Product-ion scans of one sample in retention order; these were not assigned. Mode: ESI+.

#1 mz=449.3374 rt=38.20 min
109.0031 / 4
123.0971 / 7
151.1172 / 3
165.1826 / 6
179.1754 / 4
193.1391 / 5
207.1994 / 4
309.1734 / 3
319.1866 / 4
349.3359 / 6
361.3546 / 3
365.4164 / 4
375.3767 / 5
389.3819 / 11
390.3546 / 3
391.3801 / 8
393.3372 / 9
403.3634 / 6
405.4687 / 4
431.3976 / 100
432.3313 / 14
447.4459 / 5

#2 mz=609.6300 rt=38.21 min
119.0854 / 2
149.0451 / 19
167.0555 / 8
221.0849 / 27
225.0425 / 3
239.0953 / 26
266.9998 / 3
281.0515 / 13
285.0102 / 48
299.0621 / 30
344.9763 / 8
355.0706 / 100
373.0808 / 2
400.9851 / 9
415.0375 / 9
418.9958 / 9
479.2346 / 3
553.3051 / 3

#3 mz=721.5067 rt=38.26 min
184.2149 / 77
459.3821 / 36
466.3472 / 29
535.5356 / 26
565.3540 / 23
571.6324 / 24
589.4680 / 33
590.1826 / 23
597.5722 / 90
601.5342 / 36
606.7209 / 77
617.4268 / 28
623.6129 / 100
636.3209 / 25
659.3354 / 28
661.5089 / 46
662.5525 / 43
663.5902 / 99
665.5676 / 25
702.7103 / 43
703.6671 / 88
704.5002 / 64

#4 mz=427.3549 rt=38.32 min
129.0155 / 16
185.1388 / 25
207.1504 / 6
269.2006 / 100
287.1706 / 36
297.0779 / 13
301.2691 / 7
307.1957 / 7
309.3782 / 6
315.2014 / 37
323.1878 / 6
325.3078 / 5
329.2657 / 18
349.3034 / 6
367.1879 / 24
368.2569 / 5
370.4558 / 5
371.3235 / 25
381.4089 / 6
391.3681 / 13
409.3616 / 100
410.4144 / 21

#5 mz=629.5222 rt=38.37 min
334.3077 / 1
363.2740 / 2
364.2836 / 1
431.3373 / 18
461.3345 / 3
475.3996 / 7
487.4001 / 3
500.4079 / 1
517.3981 / 36
543.4622 / 7
555.4611 / 1
557.4805 / 1
614.5007 / 2
629.5231 / 100

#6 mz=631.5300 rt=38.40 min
364.3136 / 2
365.3605 / 2
431.3282 / 4
432.3779 / 10
433.3791 / 10
462.4622 / 3
463.4006 / 2
476.4798 / 6
477.5509 / 6
488.4663 / 3
489.4471 / 5
517.4828 / 6
518.4891 / 46
519.4609 / 100
520.0898 / 5
544.5505 / 4
545.5285 / 14
575.5923 / 2
601.6432 / 2
613.4875 / 3
616.7376 / 2

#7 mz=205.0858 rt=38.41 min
107.0844 / 33
121.1012 / 73
123.1167 / 45
126.0773 / 34
130.1651 / 34
135.1173 / 99
149.1322 / 100
150.9312 / 39
161.8560 / 42
163.1122 / 64
177.0924 / 43
187.1111 / 59
188.1648 / 74
203.0852 / 77

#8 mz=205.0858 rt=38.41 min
97.0040 / 7
105.0957 / 2
109.0524 / 9
135.0982 / 20
146.9538 / 10
149.0274 / 100
151.1022 / 3
159.0839 / 4
164.1725 / 6
177.1254 / 3
188.1807 / 24
201.1097 / 2

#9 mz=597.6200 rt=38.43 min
298.3196 / 50
299.3282 / 100
300.3377 / 55
541.5089 / 2
579.4538 / 5
580.4783 / 9

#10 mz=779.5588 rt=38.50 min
184.1380 / 22
403.3732 / 16
451.2903 / 36
452.4319 / 14
596.7144 / 14
597.7056 / 14
647.4959 / 15
649.5559 / 16
659.4747 / 27
667.6757 / 16
669.3805 / 12
681.7028 / 83
694.4012 / 24
695.3170 / 23
705.5992 / 20
719.1989 / 11
720.3993 / 24
721.5872 / 77
735.6506 / 12
745.7451 / 12
761.4940 / 100
762.4775 / 42

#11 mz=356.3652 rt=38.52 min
104.0411 / 6
267.1897 / 3
268.1227 / 3
282.3364 / 2
284.3533 / 9
295.3221 / 10
297.2441 / 2
300.3210 / 3
301.1949 / 5
303.3601 / 2
310.3268 / 3
312.2990 / 3
314.3470 / 4
328.3600 / 8
338.3550 / 100
339.2628 / 30
356.3651 / 97

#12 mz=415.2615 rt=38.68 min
131.1046 / 24
172.1806 / 7
191.2367 / 9
195.2129 / 8
247.2804 / 8
289.3120 / 8
295.2219 / 69
296.1827 / 13
302.2303 / 9
310.3816 / 24
311.3360 / 14
327.0775 / 13
337.3343 / 8
340.9786 / 10
355.3345 / 11
357.3227 / 11
368.1067 / 7
369.4355 / 13
379.3458 / 8
396.4492 / 29
397.3843 / 100
398.4406 / 29

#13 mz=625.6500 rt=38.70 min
295.1398 / 6
297.2252 / 8
312.3168 / 47
313.3352 / 100
314.3240 / 29
339.3224 / 7
387.2569 / 5
484.8961 / 4
493.5273 / 7
497.2330 / 4
505.2554 / 8
537.3669 / 5
541.1476 / 4
549.6359 / 7
551.4794 / 11
565.5143 / 16
566.5348 / 6
567.5486 / 10
569.3466 / 13
607.4579 / 38
608.3754 / 18
610.5905 / 5

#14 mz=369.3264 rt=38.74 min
149.0798 / 9
161.1053 / 12
163.1722 / 12
175.1054 / 16
189.2048 / 12
203.1561 / 13
215.2030 / 12
217.2231 / 10
219.1721 / 12
229.1773 / 9
233.1893 / 7
243.2084 / 22
247.2284 / 10
257.3243 / 15
259.2538 / 11
273.2636 / 11
299.3137 / 7
313.2836 / 8
324.4037 / 11
327.2307 / 8
350.3694 / 7
351.3300 / 100

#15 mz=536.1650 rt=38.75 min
117.0700 / 3
149.0451 / 55
167.0556 / 21
221.0845 / 9
223.0638 / 9
225.0431 / 7
239.0952 / 7
281.0516 / 45
299.0622 / 100
326.9648 / 4
341.0190 / 5
344.9769 / 30
355.0715 / 3
359.0290 / 13
415.0371 / 17
417.8576 / 2

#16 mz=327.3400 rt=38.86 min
105.0648 / 7
129.1237 / 5
177.1659 / 4
197.1400 / 7
205.1718 / 5
207.1252 / 11
223.1861 / 8
225.2320 / 3
233.2009 / 4
249.2601 / 9
251.0677 / 20
253.1681 / 4
267.2760 / 7
269.2349 / 5
271.2513 / 3
281.2614 / 7
285.2948 / 8
291.1773 / 4
308.1894 / 3
309.3142 / 100
310.2390 / 20
311.2515 / 4

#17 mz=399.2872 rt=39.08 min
111.1146 / 2
129.0248 / 3
193.1548 / 2
199.0215 / 12
231.1274 / 3
255.1548 / 17
273.2039 / 6
299.1457 / 100
300.0697 / 3
311.1157 / 3
338.3502 / 5
339.3064 / 3
343.2415 / 4
352.4005 / 4
353.4326 / 8
363.3761 / 2
381.3578 / 41
382.3546 / 4

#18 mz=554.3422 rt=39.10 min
116.9941 / 6
128.9965 / 5
207.0877 / 100
221.0612 / 18
233.1186 / 3
235.1539 / 3
311.1771 / 14
325.1396 / 6
415.3125 / 4
441.2756 / 7
496.4778 / 2
519.2773 / 55
535.8027 / 3
536.4989 / 10
537.3961 / 14

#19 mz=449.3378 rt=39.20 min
123.1405 / 5
319.3910 / 2
323.2419 / 2
327.3509 / 2
337.1630 / 3
361.3759 / 5
365.1478 / 2
371.3239 / 3
373.2403 / 3
375.4286 / 2
388.7437 / 4
391.3980 / 9
393.2681 / 3
403.4348 / 3
405.6614 / 3
413.4739 / 7
421.5158 / 3
431.4451 / 100
432.4271 / 11
433.2301 / 4

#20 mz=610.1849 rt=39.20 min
149.0451 / 15
167.0557 / 7
184.0738 / 2
221.0847 / 24
225.0434 / 3
239.0953 / 18
281.0518 / 10
285.0101 / 28
299.0623 / 23
344.9765 / 5
355.0706 / 100
400.9855 / 10
415.0374 / 10
418.9960 / 9
489.0557 / 3

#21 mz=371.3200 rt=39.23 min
111.1448 / 2
129.1051 / 10
147.0280 / 8
227.1633 / 5
241.1649 / 9
255.2517 / 5
259.1604 / 41
315.3339 / 2
328.9694 / 2
353.3544 / 100
354.1724 / 4
355.1784 / 5

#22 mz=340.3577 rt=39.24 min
226.1937 / 2
242.2796 / 2
298.2968 / 3
310.2771 / 18
312.3205 / 87
313.2405 / 2
322.3177 / 15
323.3146 / 5
340.3594 / 100

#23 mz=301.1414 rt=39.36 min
111.0377 / 13
121.0991 / 14
125.1150 / 18
157.1176 / 6
161.1791 / 6
171.1207 / 6
174.9960 / 6
177.1833 / 11
191.0938 / 6
213.1044 / 7
231.2599 / 10
239.2051 / 9
241.2361 / 6
243.2766 / 19
255.3084 / 10
263.7094 / 7
265.1009 / 18
273.2055 / 18
283.3143 / 100
284.1503 / 24
286.0841 / 7
290.1813 / 10

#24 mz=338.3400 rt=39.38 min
109.0820 / 11
123.1391 / 6
165.2086 / 6
166.1189 / 7
170.1581 / 7
212.2472 / 13
222.0164 / 6
226.2051 / 10
240.2523 / 9
254.3215 / 7
268.3216 / 15
270.2903 / 11
278.3175 / 20
279.2751 / 10
281.2457 / 8
282.3094 / 12
292.3402 / 7
296.3427 / 14
302.3469 / 19
303.3410 / 19
320.3012 / 100
321.2856 / 50

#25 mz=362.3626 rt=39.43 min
93.0697 / 67
97.0656 / 61
97.1010 / 48
99.0440 / 69
105.0691 / 47
109.1012 / 100
111.0560 / 40
136.0840 / 58
151.0769 / 71
155.1072 / 40
251.0437 / 49
256.2000 / 42
259.9214 / 45
311.0794 / 44

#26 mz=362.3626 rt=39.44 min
95.0817 / 4
97.1201 / 5
109.0985 / 5
149.1888 / 4
163.0976 / 5
181.1269 / 6
193.1341 / 8
271.2497 / 4
291.2664 / 4
292.1973 / 5
299.1863 / 4
300.2695 / 4
302.1666 / 5
306.2296 / 6
307.1260 / 11
317.1407 / 4
320.3367 / 7
321.1967 / 5
326.2833 / 9
327.1830 / 13
344.3348 / 46
345.3101 / 100

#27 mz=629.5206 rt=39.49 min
95.0856 / 1
363.2745 / 2
431.3371 / 17
461.3344 / 2
475.3993 / 8
487.4008 / 2
500.4013 / 1
517.3975 / 39
543.4613 / 8
556.4728 / 1
557.4763 / 1
614.4960 / 2
629.5189 / 100

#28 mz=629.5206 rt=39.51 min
341.3432 / 4
364.3842 / 3
431.3828 / 17
461.4727 / 4
475.5349 / 6
487.4556 / 8
500.5166 / 2
517.4508 / 100
518.4493 / 3
543.5296 / 13
573.4721 / 2
599.7023 / 2
611.6050 / 8
612.6711 / 3

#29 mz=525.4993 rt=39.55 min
255.0602 / 8
295.0772 / 5
340.2980 / 7
364.1765 / 5
407.3494 / 5
437.2017 / 5
441.3672 / 9
451.4212 / 9
462.7941 / 6
465.3212 / 27
466.3247 / 5
467.3192 / 19
469.2918 / 5
479.2936 / 9
480.4246 / 6
481.3517 / 7
489.4398 / 9
497.3659 / 8
507.4103 / 100
508.3654 / 25
509.0966 / 15
516.5366 / 11

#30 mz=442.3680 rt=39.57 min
131.0813 / 6
311.2514 / 2
313.2276 / 34
316.2446 / 2
330.3018 / 4
338.4105 / 2
357.2432 / 10
358.2592 / 3
366.7685 / 3
369.2864 / 100
382.3968 / 9
383.3177 / 12
384.3457 / 10
385.2561 / 2
386.2761 / 2
397.2574 / 2
406.3819 / 4
407.3408 / 9
424.3648 / 37
425.3492 / 23

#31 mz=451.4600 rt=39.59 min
123.1592 / 3
140.0968 / 66
195.1599 / 3
207.2333 / 5
307.2297 / 4
319.3958 / 4
351.2232 / 4
365.4381 / 5
376.2366 / 5
377.4443 / 15
391.3751 / 13
392.4829 / 4
393.4548 / 4
395.3452 / 8
405.4728 / 7
407.2784 / 4
409.4835 / 3
415.4299 / 12
423.4077 / 3
433.4146 / 100
434.3528 / 23
435.3123 / 3

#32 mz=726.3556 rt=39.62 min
95.0856 / 7
106.9947 / 5
120.9663 / 36
146.9821 / 41
184.0736 / 19
215.9623 / 5
338.9772 / 5
477.0516 / 5
542.4912 / 100
543.4937 / 65
605.5488 / 32
606.5519 / 34
627.5298 / 15
628.5338 / 20
666.4854 / 36
667.4882 / 17

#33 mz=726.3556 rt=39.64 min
364.3686 / 5
390.3439 / 8
543.5417 / 5
605.6241 / 14
606.7084 / 8
627.6522 / 91
628.7213 / 68
630.7281 / 8
641.3262 / 12
642.1741 / 5
650.6697 / 5
663.7250 / 6
666.5519 / 100
667.5581 / 62
668.6028 / 14
678.5951 / 5
681.4194 / 5
682.5497 / 6
690.7139 / 6
707.5587 / 12
708.5088 / 32
709.5598 / 22

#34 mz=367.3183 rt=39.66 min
97.1193 / 8
123.0713 / 14
125.1447 / 7
149.0960 / 9
151.0889 / 7
153.1920 / 5
163.1530 / 7
167.0787 / 5
191.2114 / 15
205.2582 / 9
226.2108 / 5
233.2527 / 5
265.2795 / 6
283.2746 / 7
307.2882 / 11
309.1984 / 9
311.3338 / 14
321.3718 / 7
331.3108 / 31
339.3394 / 14
349.3334 / 100
350.2794 / 7

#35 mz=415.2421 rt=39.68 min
117.0350 / 11
129.1090 / 6
131.0935 / 40
132.0375 / 7
167.1814 / 4
181.1666 / 3
193.2159 / 4
207.1074 / 61
219.1943 / 3
221.1703 / 5
233.1608 / 8
283.2717 / 4
284.3152 / 15
285.2905 / 9
310.3216 / 32
311.2461 / 100
337.2672 / 46
355.2961 / 5
359.3651 / 6
396.3382 / 7
397.3493 / 26
398.4585 / 10

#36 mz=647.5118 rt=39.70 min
183.9853 / 100
587.4337 / 3
629.4857 / 20
630.4716 / 4

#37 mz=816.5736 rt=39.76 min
184.0626 / 5
631.6589 / 100
782.7538 / 2
798.7048 / 12
799.6687 / 10

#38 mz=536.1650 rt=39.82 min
117.0700 / 5
149.0450 / 53
167.0556 / 21
221.0844 / 10
223.0637 / 8
225.0431 / 7
239.0951 / 7
281.0515 / 45
299.0621 / 100
326.9666 / 5
341.0179 / 5
344.9767 / 31
355.0703 / 3
359.0287 / 14
415.0370 / 18
417.8563 / 4

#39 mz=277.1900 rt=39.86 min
91.0580 / 19
105.0669 / 32
117.0808 / 56
119.0567 / 16
129.0613 / 9
131.0383 / 57
132.0739 / 9
133.0303 / 20
145.1104 / 9
146.1812 / 20
147.1092 / 61
159.1149 / 5
161.0706 / 100
173.1121 / 78
185.1061 / 40
193.0916 / 51
199.1094 / 76
203.1296 / 6
207.0822 / 54
221.0571 / 18
235.1214 / 5
259.1528 / 16

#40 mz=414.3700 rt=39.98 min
129.1358 / 5
131.1263 / 77
279.2854 / 5
284.3555 / 37
301.1819 / 4
302.2587 / 5
310.3107 / 79
326.9529 / 10
340.4071 / 5
354.3554 / 4
358.3259 / 5
368.3359 / 4
369.2399 / 4
378.2689 / 4
379.2714 / 6
384.4129 / 4
395.3495 / 4
396.3848 / 47
397.2918 / 49
398.1003 / 4
406.0283 / 5
414.3655 / 100

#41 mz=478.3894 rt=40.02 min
300.3498 / 100
301.3288 / 3
393.2728 / 3
419.4589 / 2
442.5235 / 3
443.3335 / 4
459.6922 / 4
460.4772 / 34
461.4402 / 12

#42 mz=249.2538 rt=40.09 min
118.0856 / 33
132.0743 / 100
193.0902 / 2
221.1908 / 3
231.1667 / 10
232.2054 / 2

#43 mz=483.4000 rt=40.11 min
213.0770 / 5
243.0594 / 5
283.2278 / 5
297.2341 / 8
325.3593 / 6
395.3177 / 6
398.2090 / 7
409.2998 / 5
423.2944 / 29
425.3984 / 18
427.3724 / 15
437.2547 / 6
447.3818 / 15
448.3981 / 7
453.4645 / 6
464.3994 / 8
465.4225 / 74
466.4351 / 46
467.3136 / 5
474.1909 / 7
475.1182 / 5
483.4064 / 100

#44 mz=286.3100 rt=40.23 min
154.1801 / 3
175.1660 / 2
177.0957 / 15
181.0454 / 2
202.2433 / 6
212.1021 / 4
215.2069 / 4
223.1273 / 2
224.9819 / 4
226.1760 / 9
227.1738 / 9
228.2634 / 5
229.1333 / 2
239.1879 / 5
242.0495 / 5
243.0289 / 3
250.2407 / 3
251.2820 / 8
254.1643 / 3
257.1566 / 4
268.2296 / 100
269.1545 / 78

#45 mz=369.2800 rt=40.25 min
123.1233 / 7
161.1598 / 6
243.2187 / 6
247.2444 / 7
249.2774 / 7
257.2898 / 6
265.2865 / 15
281.0803 / 11
283.2857 / 44
284.3562 / 4
285.2169 / 5
309.2904 / 9
310.3802 / 6
311.3428 / 17
313.3338 / 11
324.3802 / 23
327.2251 / 14
333.3479 / 9
339.4188 / 5
341.3448 / 6
351.3500 / 100
352.2768 / 8

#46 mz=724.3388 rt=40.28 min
548.9963 / 4
599.6565 / 29
600.7090 / 15
603.7448 / 19
604.6321 / 10
625.6425 / 100
626.6285 / 59
630.6419 / 13
637.5203 / 8
639.4866 / 4
652.5588 / 4
663.7037 / 8
664.4839 / 7
665.7872 / 7
666.6442 / 12
680.6132 / 4
681.6301 / 12
687.9795 / 4
689.7762 / 8
705.7076 / 13
706.6428 / 49
707.6868 / 28

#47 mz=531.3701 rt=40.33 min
181.1254 / 7
387.3678 / 7
401.4442 / 8
403.1861 / 13
417.2781 / 7
445.3995 / 11
446.1927 / 9
457.3514 / 9
471.4539 / 19
473.4723 / 26
474.7012 / 9
475.4496 / 53
485.5591 / 22
486.4101 / 13
487.4370 / 11
488.5808 / 7
495.4453 / 13
496.3787 / 13
503.5759 / 9
512.9027 / 21
513.5640 / 100
514.2634 / 26

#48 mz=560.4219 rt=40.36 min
233.2049 / 8
339.7511 / 9
371.2391 / 10
385.3438 / 12
413.4562 / 13
419.4075 / 9
427.3871 / 19
441.3910 / 37
442.3734 / 10
473.3858 / 29
497.3575 / 9
498.4653 / 11
500.3474 / 14
502.5851 / 19
504.3733 / 24
514.6261 / 11
515.6552 / 11
524.9732 / 10
525.7251 / 12
541.5836 / 25
542.4861 / 100
543.4625 / 67

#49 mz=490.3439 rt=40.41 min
91.0551 / 62
109.1014 / 97
119.9582 / 62
123.1175 / 76
136.1375 / 56
164.9196 / 100
171.1082 / 69
218.0885 / 54
218.1004 / 58
221.0288 / 54
232.1142 / 80
249.0448 / 53
262.1149 / 57
315.7347 / 69
333.8186 / 72
384.9469 / 58
490.3381 / 83

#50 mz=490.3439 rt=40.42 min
267.1381 / 6
340.3379 / 9
353.3553 / 6
358.8320 / 7
386.3329 / 6
405.2914 / 5
412.2519 / 5
415.4045 / 9
416.3437 / 13
428.3761 / 5
429.5116 / 13
430.3501 / 21
432.1026 / 15
434.3924 / 7
446.3640 / 8
447.2501 / 7
448.4375 / 15
455.3457 / 12
462.4097 / 8
472.4355 / 100
473.3106 / 56
481.4698 / 9

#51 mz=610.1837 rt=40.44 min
146.9820 / 7
149.0451 / 41
167.0557 / 17
221.0847 / 46
225.0432 / 8
239.0953 / 35
266.9995 / 7
268.9791 / 4
281.0516 / 24
285.0101 / 100
299.0622 / 52
326.9672 / 3
339.0388 / 2
344.9769 / 17
355.0706 / 98
359.0289 / 3
373.0827 / 2
400.9853 / 20
415.0373 / 9
418.9958 / 18
439.2032 / 4
486.4296 / 9

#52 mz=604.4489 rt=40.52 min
132.1545 / 99
265.3091 / 22
321.2599 / 10
341.3029 / 19
401.2389 / 10
410.2736 / 10
474.3899 / 11
492.2647 / 12
500.2864 / 16
519.3384 / 17
520.2469 / 11
529.7710 / 12
544.3967 / 23
545.4588 / 11
546.5854 / 27
548.4550 / 10
568.5149 / 12
569.3973 / 13
572.4824 / 11
585.7420 / 14
586.4935 / 89
587.4755 / 100

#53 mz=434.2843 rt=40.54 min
105.0429 / 23
233.1424 / 8
235.2247 / 20
311.1915 / 100
312.0425 / 3
322.0482 / 3
323.0695 / 4
339.2975 / 2
416.3531 / 8
417.3200 / 6

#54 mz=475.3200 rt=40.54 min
109.1016 / 2
306.1337 / 3
307.1338 / 4
361.1935 / 11
362.1967 / 62
363.1995 / 96
418.2590 / 29
419.2622 / 100
475.3253 / 29

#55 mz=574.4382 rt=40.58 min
456.2748 / 8
457.4000 / 11
473.4806 / 38
474.3457 / 30
475.4708 / 23
489.2372 / 21
497.3337 / 9
498.5097 / 14
514.3080 / 19
515.4727 / 20
516.5410 / 52
517.4840 / 17
518.4250 / 30
519.3818 / 12
529.4922 / 10
533.4269 / 8
538.5635 / 23
539.4362 / 32
542.4413 / 29
555.5599 / 25
556.4983 / 100
557.4352 / 69

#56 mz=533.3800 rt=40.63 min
264.2756 / 5
311.2364 / 6
335.2792 / 6
407.3814 / 8
413.2878 / 11
445.4792 / 5
448.1162 / 6
459.5473 / 10
469.4730 / 5
471.4118 / 5
473.4188 / 96
474.3427 / 100
475.4231 / 20
477.3494 / 6
489.3504 / 7
497.5045 / 8
498.3272 / 7
499.2563 / 5
505.5948 / 5
514.5089 / 9
515.4350 / 94
516.3633 / 20

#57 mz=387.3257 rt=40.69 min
173.1132 / 6
201.1172 / 100
202.0500 / 2
219.1396 / 10
249.3100 / 2
255.2798 / 2
267.3027 / 4
326.3281 / 3
331.2360 / 5
351.3675 / 3
368.4220 / 8
369.3345 / 33
370.3721 / 95

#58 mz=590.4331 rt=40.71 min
276.0804 / 3
277.1679 / 7
280.1725 / 80
311.3131 / 28
371.2169 / 4
387.3051 / 4
394.3093 / 4
395.2664 / 8
396.3177 / 12
401.3217 / 4
447.3184 / 4
472.3572 / 6
503.3995 / 5
530.5181 / 7
531.2585 / 4
532.4305 / 4
533.3665 / 4
546.3478 / 3
555.4498 / 8
572.4479 / 45
573.4556 / 100
574.3296 / 5

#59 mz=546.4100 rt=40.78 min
335.3096 / 3
417.4903 / 4
461.5143 / 5
468.5346 / 3
469.3089 / 4
472.4586 / 8
473.3940 / 86
475.3292 / 3
476.4272 / 5
486.4229 / 8
487.5324 / 4
488.4968 / 7
489.5592 / 6
490.4006 / 23
502.3148 / 4
510.7281 / 7
511.5332 / 3
514.5600 / 5
527.6780 / 10
528.6116 / 36
529.4277 / 100
530.1119 / 10

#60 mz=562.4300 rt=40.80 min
362.2414 / 8
363.1262 / 7
405.4509 / 6
418.3518 / 9
440.2162 / 8
443.4076 / 7
473.4630 / 7
474.4471 / 17
475.4889 / 18
502.4925 / 26
503.5147 / 12
504.4814 / 23
506.5869 / 8
519.4227 / 6
520.4600 / 6
525.6929 / 7
527.3901 / 14
530.6395 / 6
543.5323 / 12
544.5092 / 100
545.4354 / 32
553.9410 / 7

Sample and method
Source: Homo sapiens
Instrument: LTQ Orbitrap Velos
Study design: Lipidomics of primary human airway epithelial cells infected with recombinant icMERS-CoV or mock-treated, sampled over a 0 to 48 h time course. The design compares infected with time-matched mock cells to define the host lipid response.
Run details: time: 36 h; extract: MPLEx chloroform/methanol, lipid phase; treatment: mock infection; material: primary human airway epithelial cells; method: lipidomics, positive mode, LC-MS/MS, LTQ Orbitrap Velos
Study: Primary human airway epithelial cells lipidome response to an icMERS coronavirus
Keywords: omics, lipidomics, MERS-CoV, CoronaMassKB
